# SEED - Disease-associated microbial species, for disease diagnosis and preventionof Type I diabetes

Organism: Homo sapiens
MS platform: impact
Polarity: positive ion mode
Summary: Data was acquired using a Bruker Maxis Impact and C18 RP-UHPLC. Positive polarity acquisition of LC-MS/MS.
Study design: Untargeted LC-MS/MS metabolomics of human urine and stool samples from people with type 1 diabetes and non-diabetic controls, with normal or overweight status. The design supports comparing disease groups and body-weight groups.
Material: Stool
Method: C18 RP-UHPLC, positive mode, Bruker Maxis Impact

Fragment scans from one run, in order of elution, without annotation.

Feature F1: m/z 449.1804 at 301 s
95.0610/2 95.0864/1 97.1024/2 107.0868/1 112.0876/1 121.1008/2
125.0962/4 136.0879/1 137.0592/4 139.1126/5 142.1601/14 143.1636/2
145.1024/1 154.0983/6 171.1023/1 189.1134/2 203.1297/3 213.1663/1
227.1282/4 233.0789/3 241.1454/4 245.1399/4 259.1551/3 260.1298/1
271.2058/1 323.2381/1 333.0468/1 333.0963/26 334.1015/5 391.2964/2
411.2366/1 429.2477/2 432.3165/1 447.2417/3 447.2847/9 449.1812/100

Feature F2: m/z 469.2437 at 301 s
114.1282/4 119.0855/7 121.1022/4 125.0959/5 133.1006/6 139.1141/5
145.1013/8 147.1173/5 156.0782/6 167.1079/4 172.1341/9 173.1317/4
189.1268/5 211.0977/7 225.1110/9 233.0789/7 245.1469/5 261.1106/20
264.1270/9 267.1239/12 268.2283/6 280.2305/5 281.1408/8 281.2276/4
355.2646/4 431.2800/5 437.2184/6 449.2883/4 450.3375/4 466.2563/9
466.2936/5 466.3381/9 467.1717/6 467.2317/34 467.3401/7 469.2434/100

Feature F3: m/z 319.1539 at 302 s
95.0873/2 105.0325/3 105.0731/2 107.0835/2 111.0430/2 119.0847/3
121.0656/3 133.0667/3 135.1191/3 145.1029/3 149.0625/2 149.0952/3
156.0789/3 173.1322/3 175.1476/2 187.1199/2 197.1164/19 198.1185/2
215.0264/3 229.1978/2 237.1253/2 272.2385/2 286.1418/5 302.2495/4
303.2454/3 305.2579/2 317.1745/2 317.2263/5 319.1526/100

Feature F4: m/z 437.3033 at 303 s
83.0867/3 95.0613/2 95.0854/3 105.0691/2 107.0844/3 109.0666/2
109.1021/3 111.0802/4 123.0558/28 123.1153/2 124.0600/3 133.1035/4
135.1165/3 141.0665/64 142.0708/5 142.1601/3 147.1180/3 157.0884/2
204.0448/3 249.1485/6 294.1157/3 348.2971/3 349.2910/2 400.3265/4
417.2666/3 418.2719/3 418.3347/27 419.2932/9 419.3408/8 420.2896/3
420.3433/5 434.2338/2 434.2643/3 434.3234/2 435.2743/100 437.3029/71

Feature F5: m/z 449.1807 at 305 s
89.0604/2 95.0856/2 97.1009/3 105.0344/15 121.1024/4 125.0960/6
133.0666/2 133.1014/2 137.0611/2 139.1122/8 140.1095/3 149.0242/30
149.0606/100 150.0282/3 150.0644/11 158.1190/8 171.1039/4 185.1189/2
189.1142/4 193.0529/2 193.0876/4 203.1296/6 227.1291/10 229.0691/7
241.1451/12 242.1482/2 245.1410/5 259.1552/5 327.1436/5 411.2393/2
429.2537/4 446.3654/12 447.2392/2 447.2781/4 447.3684/6 449.1804/33

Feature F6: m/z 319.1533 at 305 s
95.0857/5 105.0335/6 107.0853/4 119.0878/7 120.0815/6 123.0797/4
131.0860/5 135.0832/4 135.1167/7 162.0542/5 165.0925/7 166.0833/4
179.0705/5 186.0917/5 197.0075/6 197.1152/18 205.0775/6 217.0874/5
232.1338/9 237.0622/4 246.1157/12 256.1725/6 260.1324/4 263.0807/4
274.1797/9 276.1972/5 302.1772/44 302.2488/6 303.1801/6 304.1935/5
305.2600/24 317.1750/5 319.1535/100

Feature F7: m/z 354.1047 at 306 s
81.0708/8 83.0513/7 91.0552/19 95.0870/12 99.0435/10 107.0840/10
119.0868/14 121.0292/9 121.1017/10 131.0854/14 133.1027/14 134.1021/8
135.0460/7 135.0797/10 143.0868/9 145.0994/18 147.0792/9 147.1177/13
157.0977/12 159.1173/17 172.1239/8 173.1360/9 175.1110/9 175.1471/11
183.1178/15 197.0149/8 215.0279/8 247.1345/11 259.1681/8 265.1443/10
335.2198/7 335.2701/11 351.2135/8 351.2739/10 352.2242/16 354.1047/100

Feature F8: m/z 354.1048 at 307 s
81.0716/22 91.0555/23 93.0714/26 95.0861/26 105.0700/22 107.0847/28
117.0694/19 119.0864/35 120.0834/14 123.0815/21 131.0851/32 133.0992/28
135.1174/20 137.0609/15 143.0832/19 145.1024/33 147.1165/22 149.0599/28
149.1311/16 159.1173/28 161.1324/15 171.1173/28 173.1351/17 183.1163/24
185.1358/16 199.1475/23 201.1646/17 211.1508/35 227.1808/15 254.2015/16
261.1843/19 276.2335/14 335.1921/23 335.2385/21 351.2245/14 354.1062/100

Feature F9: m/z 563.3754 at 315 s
125.0963/1 137.0461/1 189.1136/1 227.1283/3 228.1330/1 353.0987/1
373.1870/1 397.2219/1 415.2364/1 447.2781/1 560.3235/1 560.3628/1
560.3966/1 561.3416/5 563.3765/100

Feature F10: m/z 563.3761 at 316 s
125.0962/1 137.0456/1 172.1332/2 189.1113/1 213.1128/1 227.1283/2
245.1418/1 261.1096/1 323.1840/1 397.2202/1 415.2308/1 447.2755/1
560.3387/1 561.3440/5 563.3760/100

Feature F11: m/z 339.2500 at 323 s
79.0559/9 91.0548/8 95.0857/14 97.1023/7 99.0815/7 105.0327/15
105.0705/11 107.0865/18 109.1024/8 119.0848/12 123.0839/12 131.0836/9
133.1031/11 135.1182/15 147.1171/8 149.0578/9 159.1166/7 163.0762/10
173.0977/8 179.1060/7 187.1478/7 199.1496/12 201.0449/9 219.0554/13
227.1405/7 237.0654/13 278.2544/8 291.2800/8 296.2587/15 319.2758/75
320.2776/19 337.1062/15 337.1649/9 337.2356/49 337.2865/100 339.2501/11

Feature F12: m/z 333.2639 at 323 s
79.0536/18 81.0699/35 91.0548/31 93.0698/66 95.0871/43 97.0652/21
97.1019/28 107.0880/22 109.0996/37 121.1016/41 123.0770/23 123.1196/23
125.0960/33 131.0377/18 133.1001/30 137.0967/18 139.0755/18 139.1118/29
145.1038/25 147.1157/22 149.0608/100 149.0930/22 149.1317/40 167.1071/24
171.1178/20 173.1201/22 201.0432/60 207.0535/19 219.0540/91 237.0626/93
277.2177/22 279.2325/31 290.2092/24 316.2660/35 317.2122/27 331.1923/57

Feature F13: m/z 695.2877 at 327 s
95.0492/1 129.0690/1 131.0857/3 169.1014/4 170.1083/2 173.0956/1
195.1180/3 253.1591/20 254.1614/5 271.1691/1 275.1414/2 313.1823/4
314.1829/1 335.1614/4 337.2362/1 351.2112/2 365.1897/1 381.1900/2
383.2061/2 385.1946/2 389.1674/1 395.1835/5 455.2050/6 456.2106/2
515.2239/8 516.2267/3 575.2464/21 576.2505/7 577.2466/1 635.2675/51
636.2703/19 637.2758/4 692.4141/1 693.3007/1 693.4324/3 695.2881/100

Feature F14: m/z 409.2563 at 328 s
79.0542/2 81.0701/2 95.0853/3 97.0648/2 99.0454/3 107.0851/2
109.1015/3 114.0927/5 119.0861/4 131.1184/4 133.1019/3 145.1002/4
147.1166/2 148.1211/2 157.0979/4 159.1182/4 161.1317/3 171.1172/2
175.1447/2 185.1325/2 189.1269/2 191.1084/2 234.2223/2 249.1437/2
269.1357/5 353.1999/3 385.1854/2 388.2817/2 388.3214/4 389.3158/2
390.3311/3 391.3279/3 406.2980/2 407.2385/13 407.3299/2 409.2564/100

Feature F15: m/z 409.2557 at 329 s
81.0698/3 97.0641/4 107.0852/3 109.1008/3 119.0858/3 121.1016/4
131.0870/4 133.0642/3 133.0993/4 135.1181/3 145.1017/5 147.1174/4
149.0961/3 149.1334/4 151.0791/3 159.1175/5 161.1318/6 171.1182/3
173.1333/4 193.1192/4 195.1213/4 213.1631/3 225.1615/3 249.1483/3
269.1383/4 351.1638/4 371.2141/3 385.1931/3 388.3209/3 390.3283/4
406.2318/3 406.3190/3 407.2428/12 407.2874/4 407.3270/7 409.2550/100

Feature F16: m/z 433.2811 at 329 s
81.0710/2 95.0862/1 97.1019/1 105.0692/1 107.0851/2 109.1015/2
119.0871/1 121.1013/1 125.0970/3 127.1116/1 133.0647/16 133.1018/1
134.0681/2 135.1168/2 137.0458/100 138.0477/6 142.1587/2 143.0882/1
145.1010/2 147.1153/2 151.0736/1 159.1183/2 213.1651/1 215.1806/2
279.2320/2 413.3044/2 414.3030/1 415.2719/12 416.2758/3 431.2032/2
431.2730/4

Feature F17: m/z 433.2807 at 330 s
95.0860/4 97.0637/2 105.0689/2 107.0849/3 109.1007/3 119.0853/3
121.1003/3 123.1171/2 125.0952/2 127.1112/2 133.0653/8 135.1161/3
137.0458/100 138.0471/7 145.1014/3 147.1158/2 149.0960/2 149.1335/2
159.1178/5 161.1326/4 177.1280/2 187.1508/2 199.1477/2 201.1643/3
211.1493/3 213.1668/2 215.1776/4 253.1954/2 357.2776/4 381.3174/2
414.2985/2 415.2713/11 416.2733/3 416.3184/2 430.2835/3 431.2460/5

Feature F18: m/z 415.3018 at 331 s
81.0711/3 95.0857/5 105.0705/4 107.0860/7 109.1006/6 119.0857/8
121.1007/6 129.0680/2 131.0862/3 133.1016/4 135.1172/5 145.1002/6
147.1165/7 149.1330/5 159.1154/5 161.1329/9 163.1493/3 175.1488/5
183.1182/3 187.1494/4 199.1482/3 201.1631/5 209.1343/3 211.1471/6
213.1650/3 215.1803/5 243.2104/3 251.1800/5 255.2075/4 261.1854/3
357.2784/25 358.2839/6 381.3141/10 382.3189/3 413.2796/11 415.3027/100

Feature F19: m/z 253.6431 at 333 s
79.0564/8 81.0706/6 91.0561/8 93.0712/16 95.0849/15 105.0323/11
105.0696/9 107.0827/13 109.1027/9 119.0854/8 121.1015/11 131.0011/7
131.0847/7 133.0169/6 133.1001/11 143.0855/8 147.0806/6 147.1150/9
151.0263/6 159.1152/15 161.1340/15 166.1231/10 169.0939/6 178.1003/9
181.0969/6 187.1072/28 195.1026/6 196.1096/24 198.1389/6 206.1145/19
210.1293/21 211.1463/7 215.1197/46 224.1246/100 225.0733/7 233.1285/11

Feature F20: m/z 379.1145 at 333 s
81.0712/4 91.0546/5 93.0702/5 95.0849/8 105.0689/5 107.0861/7
109.1007/8 119.0851/5 121.1000/7 133.1009/4 135.1164/9 136.1202/4
145.1031/6 147.1173/14 148.1182/5 149.0600/7 149.1322/6 159.1183/3
161.1306/3 162.1333/3 163.1445/4 174.1370/4 189.1602/3 201.1544/4
202.1682/4 205.1600/3 215.1287/4 216.1836/3 245.0738/3 322.2627/7
340.2775/7 358.2871/8 359.2994/5 377.2316/8 377.3178/4 379.1144/100

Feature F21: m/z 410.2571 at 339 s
105.0701/15 107.0853/19 121.1002/16 131.0868/11 133.1016/15 135.1174/13
145.1007/43 147.1165/35 149.1318/19 157.1011/12 159.1150/14 161.1315/22
173.1327/10 185.1321/12 199.1460/17 201.1654/14 213.1624/16 215.1796/24
227.1794/12 245.1526/13 261.1098/12 309.2572/100 310.2617/25 325.2516/35
326.2554/21 327.2650/12 335.2378/14 337.2517/29 353.2457/19 354.2487/13
355.2613/96 356.2669/21 372.2628/18 373.2715/24 400.2395/11 400.7413/16

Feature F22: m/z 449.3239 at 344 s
95.0843/12 97.0997/13 105.0693/12 107.0850/12 109.1018/12 119.0847/11
131.0852/12 133.1006/10 135.1152/11 143.0871/11 145.1004/11 147.1171/16
151.0621/12 157.0990/14 159.1179/20 171.1152/11 185.1345/14 197.1337/14
199.1482/15 213.1649/26 225.1623/13 233.1526/20 252.1866/14 253.1933/35
376.1918/80 377.1946/12 393.2747/14 395.2925/100 396.2974/44 411.2878/27
413.3025/58 414.3104/25 446.3229/17 447.2321/17 447.2728/31 447.3321/13

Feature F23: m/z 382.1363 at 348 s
81.0703/11 83.0848/7 95.0853/14 105.0315/8 105.0713/6 107.0866/9
119.0847/7 121.0280/10 123.1169/13 131.0821/11 133.0994/10 139.0921/6
145.0986/9 147.1154/11 148.9992/11 151.1101/6 159.1178/7 163.0729/8
176.9951/23 187.1491/8 195.0036/18 209.1190/6 213.0363/100 214.0392/7
229.0795/6 247.0878/10 259.0945/18 335.1440/25 337.1303/9 361.3248/6
371.2056/7 379.2773/10 379.3288/14 380.2396/6 380.2838/7 382.1338/66

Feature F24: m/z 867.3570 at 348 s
131.0860/1 143.0845/1 167.0847/1 169.1003/1 221.1324/1 247.1474/1
305.1877/5 306.1944/1 365.2083/5 366.2137/2 425.2304/3 426.2351/1
427.2385/1 447.2141/1 507.2338/1 567.2543/2 568.2725/1 627.2764/2
628.2832/1 687.2953/4 688.2969/1 689.2974/1 747.3159/7 748.3173/3
749.3217/1 807.3354/24 808.2579/1 808.3404/12 809.3475/3 864.5046/1
865.3495/1 865.4800/1 865.5043/1 867.3570/100

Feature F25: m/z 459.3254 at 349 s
93.0705/2 95.0852/4 97.0661/3 107.0848/2 109.0995/2 119.0831/2
125.0952/3 131.0847/2 133.1008/2 145.1005/2 147.1183/2 149.0939/2
157.0980/2 159.1137/3 161.1310/2 164.1033/2 165.0907/2 167.1073/2
177.0910/2 179.1431/2 193.1599/2 227.1349/2 251.1750/2 285.1848/2
285.2394/3 317.2561/2 335.2705/6 353.2020/2 426.3203/4 441.3322/2
442.3217/2 444.3265/3 456.3262/3 457.2103/3 457.3102/45 459.3275/100

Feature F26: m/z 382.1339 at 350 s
93.0700/27 95.0847/28 105.0332/17 105.0680/24 109.1004/31 117.0693/17
119.0841/23 121.1006/33 131.0846/37 133.1027/46 135.0793/20 135.1154/41
145.1011/39 147.1162/59 159.1175/42 161.1313/45 171.1146/17 173.1312/29
175.1482/32 187.1463/19 189.1628/16 192.1377/17 195.0055/23 201.1622/34
213.0351/46 215.1792/31 217.1958/16 243.0953/20 255.2095/32 259.0926/16
379.2428/16 379.2793/42 379.3312/21 380.2834/21 380.3328/17 382.1324/100

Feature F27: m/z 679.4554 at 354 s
149.0577/1 193.1951/1 211.0944/1 211.2049/3 287.1994/1 335.2164/1
337.1023/15 338.1050/2 339.1090/1 357.2773/4 358.2807/1 363.1191/3
363.2104/1 363.2498/1 364.1208/1 365.1333/4 365.1917/4 365.2287/4
366.1396/1 366.1957/1 366.2307/1 367.2068/9 368.2104/2 369.2599/1
415.2796/13 416.2838/3 433.2895/3 434.2933/1 662.4704/2 663.4786/1
664.4802/1 676.3797/1 676.4206/1 677.3430/1 677.4396/5 679.4556/100

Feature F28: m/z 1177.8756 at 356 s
339.2661/5 340.2695/1 357.2766/100 358.2798/25 359.2828/3 373.2713/1
375.2870/19 376.2903/5 393.2976/2 767.5760/3 768.5777/1 785.5861/13
786.5900/7 787.5935/2

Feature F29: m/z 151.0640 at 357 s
77.0385/27 78.0419/3 95.0486/32 96.0521/4 105.0345/100 106.0375/14
149.0590/16

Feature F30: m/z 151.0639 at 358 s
77.0384/26 78.0419/3 95.0485/30 96.0520/3 105.0346/100 106.0375/14
107.0391/1 149.0591/17

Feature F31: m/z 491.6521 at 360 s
105.0329/42 106.0363/3 149.0589/66 150.0620/7 160.9898/2 179.0011/5
197.0111/7 215.0216/12 249.0420/2 267.0519/7 273.0756/3 285.0624/9
286.0674/1 334.0947/100 335.0971/13 336.0921/2 345.0626/4 371.0780/13
372.0813/2 389.0882/9 390.0919/2 475.1034/32 476.1069/9 477.1084/2

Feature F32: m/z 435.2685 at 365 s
95.0860/12 105.0700/8 107.0847/8 109.0997/9 121.1003/8 133.0627/15
133.1000/11 135.1139/9 139.1226/6 145.0994/10 149.0574/6 149.1293/7
152.9932/5 159.1159/10 161.1307/8 177.1260/8 180.9878/8 189.1607/6
199.1443/8 201.1526/5 203.1785/9 231.1680/6 241.1917/6 255.2067/8
271.2048/6 273.2191/7 295.1487/7 318.2757/5 357.2365/8 373.2220/7
381.3161/10 399.3197/9 432.2792/6 433.2559/18 433.2949/11 435.2693/100

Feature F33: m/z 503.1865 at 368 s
99.0428/3 105.0327/13 106.0358/1 149.0585/100 150.0623/11 193.0846/4
337.1241/2 373.2234/1 501.3287/4

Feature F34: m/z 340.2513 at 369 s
67.0533/7 79.0540/7 81.0726/6 93.0693/7 95.0844/15 105.0323/9
105.0697/7 121.0293/11 133.0999/8 147.0467/6 149.1311/6 163.0736/9
173.1333/8 197.0074/7 215.0278/9 247.0830/6 337.2280/8 338.1049/45
338.2341/21 340.2519/100

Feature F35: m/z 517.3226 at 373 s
86.0962/5 95.0844/2 103.0388/3 104.1059/25 105.0329/5 107.0848/3
113.0592/3 121.0394/9 123.1165/2 124.9988/5 133.1003/2 135.1154/2
136.0605/21 137.0620/2 139.0490/61 140.0527/6 144.0652/5 145.0991/2
149.0576/2 163.0745/11 184.0719/100 185.0746/5 207.1244/4 258.1068/3
337.2720/2 415.2911/3 457.3007/2 499.3090/2 500.3243/2 500.3656/2
502.3254/4 503.3369/2 514.3457/7 515.3008/7 515.3539/18 517.3215/55

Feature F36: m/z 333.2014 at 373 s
83.0862/5 95.0487/3 95.0823/5 105.0330/38 105.0690/3 109.0995/6
121.1009/3 135.1178/4 141.1270/4 149.0588/100 150.0609/11 157.0805/4
173.1342/3 175.1084/3 205.0770/3 211.0627/3 215.0190/4 215.0574/5
229.0734/11 231.0868/3 233.0676/8 245.0658/2 247.0830/13 316.2295/3
331.1866/4 333.1986/7

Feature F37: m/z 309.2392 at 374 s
79.0541/6 80.0495/3 81.0698/9 91.0533/4 93.0685/9 95.0484/4
95.0832/10 97.0991/5 99.0803/4 105.0677/3 107.0855/9 109.1005/7
119.0851/3 121.0979/7 122.0589/6 125.0939/3 133.0999/3 135.0798/4
138.1263/3 157.0977/3 163.1098/2 164.1059/71 165.1078/9 174.1259/2
177.1290/2 178.1219/8 192.1362/100 193.1407/11 195.1368/5 262.2144/10
275.1985/3 290.2105/16 291.2155/4 293.2099/24 294.2127/4 307.1842/2

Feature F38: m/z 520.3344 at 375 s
86.0958/4 95.0845/2 103.0380/5 104.1060/22 105.0325/3 116.0696/2
121.0388/5 124.9988/6 125.0954/1 135.1164/2 139.0494/38 140.0511/4
141.0631/2 144.0635/3 145.1003/2 149.0573/2 149.1319/2 157.0832/3
163.0753/7 163.1470/2 184.0718/100 185.0745/5 258.1086/4 261.1076/6
305.0965/5 337.2692/3 403.1681/3 409.1229/3 415.2929/2 500.3218/2
502.3241/6 503.3308/2 504.3028/1 517.3210/25 518.3250/16 520.3327/21

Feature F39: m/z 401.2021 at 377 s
93.0684/1 95.0845/2 105.0347/1 121.0985/1 125.0928/1 133.0978/1
135.0774/1 145.1015/1 147.0399/1 147.1092/1 149.0587/3 149.1306/1
159.1169/1 160.1170/1 161.0925/1 163.1125/1 181.0949/1 185.1281/1
215.0181/1 229.0762/1 236.2348/1 271.0679/6 289.0789/8 311.1816/1
312.1896/1 329.1985/2 345.1408/34 346.1446/7 347.1430/1 347.2116/2
353.1978/1 384.2433/1 386.3248/2 399.2741/1 399.3011/1 401.2029/100

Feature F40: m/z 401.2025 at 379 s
81.0691/2 91.0544/2 95.0841/3 97.0998/2 105.0326/8 119.0498/2
121.0999/4 123.1160/2 131.0812/3 135.1140/3 137.1315/2 149.0581/7
155.0761/2 156.0777/2 157.0994/2 159.1160/2 161.1302/2 173.0809/2
175.1079/2 187.1458/2 191.1062/2 236.2347/2 247.0851/3 271.0676/7
289.0788/9 290.0875/2 311.1838/3 329.2001/3 330.2000/3 345.1407/39
346.1435/7 371.2140/2 381.2754/2 399.2569/2 399.2974/5 401.2027/100
